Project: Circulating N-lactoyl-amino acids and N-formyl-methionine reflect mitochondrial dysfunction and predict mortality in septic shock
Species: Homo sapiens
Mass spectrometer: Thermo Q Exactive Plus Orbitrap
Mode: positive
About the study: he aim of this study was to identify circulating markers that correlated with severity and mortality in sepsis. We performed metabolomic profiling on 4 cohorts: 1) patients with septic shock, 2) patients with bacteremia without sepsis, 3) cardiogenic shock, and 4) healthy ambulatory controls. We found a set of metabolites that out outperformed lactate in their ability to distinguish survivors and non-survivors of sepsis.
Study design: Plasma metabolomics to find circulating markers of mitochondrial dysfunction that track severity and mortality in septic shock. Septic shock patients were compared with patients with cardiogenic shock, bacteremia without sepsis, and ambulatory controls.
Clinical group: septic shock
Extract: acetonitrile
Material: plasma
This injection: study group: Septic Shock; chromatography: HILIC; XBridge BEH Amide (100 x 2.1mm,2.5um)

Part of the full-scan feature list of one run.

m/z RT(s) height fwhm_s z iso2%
376.251 288 7.9e4 11 - -
449.006 288 7.2e4 5 - -
194.102 288 6.5e4 13 - -
141.041 288 5.4e4 9 - -
223.054 288 5.3e4 9 - -
132.043 288 5.0e4 9 - -
135.080 288 4.8e4 14 - -
219.098 289 9.7e5 6 - -
103.087 289 3.4e5 8 - -
390.105 289 2.9e5 7 - -
459.358 289 2.7e5 7 1 -
408.073 289 2.7e5 6 - -
246.095 289 2.2e5 6 - -
490.174 289 2.2e5 6 - -
246.108 289 2.0e5 7 - -
242.113 289 1.8e5 5 - -
349.073 289 1.7e5 7 - -
472.296 289 1.1e5 6 - -
221.076 289 1.1e5 5 - -
512.156 289 1.0e5 5 - -
196.108 289 9.7e4 6 - -
159.970 289 9.4e4 25 - -
406.079 289 7.9e4 5 - -
277.151 289 6.0e4 5 - -
80.948 289 5.4e4 7 - -
122.081 290 1.1e6 12 1 -
391.101 290 1.0e6 6 - -
201.984 290 2.9e5 7 - -
407.076 290 2.7e5 7 - -
230.183 290 1.6e5 7 - -
175.071 290 1.1e5 6 - -
323.000 290 6.7e4 7 - -
181.046 290 6.5e4 5 - -
157.061 290 6.1e4 9 - -
563.169 291 1.0e6 6 1 -
136.043 291 3.6e5 8 - -
453.226 291 3.4e5 5 - -
628.128 291 2.3e5 8 1 -
147.076 291 2.0e5 8 - -
159.113 291 1.8e5 11 - -
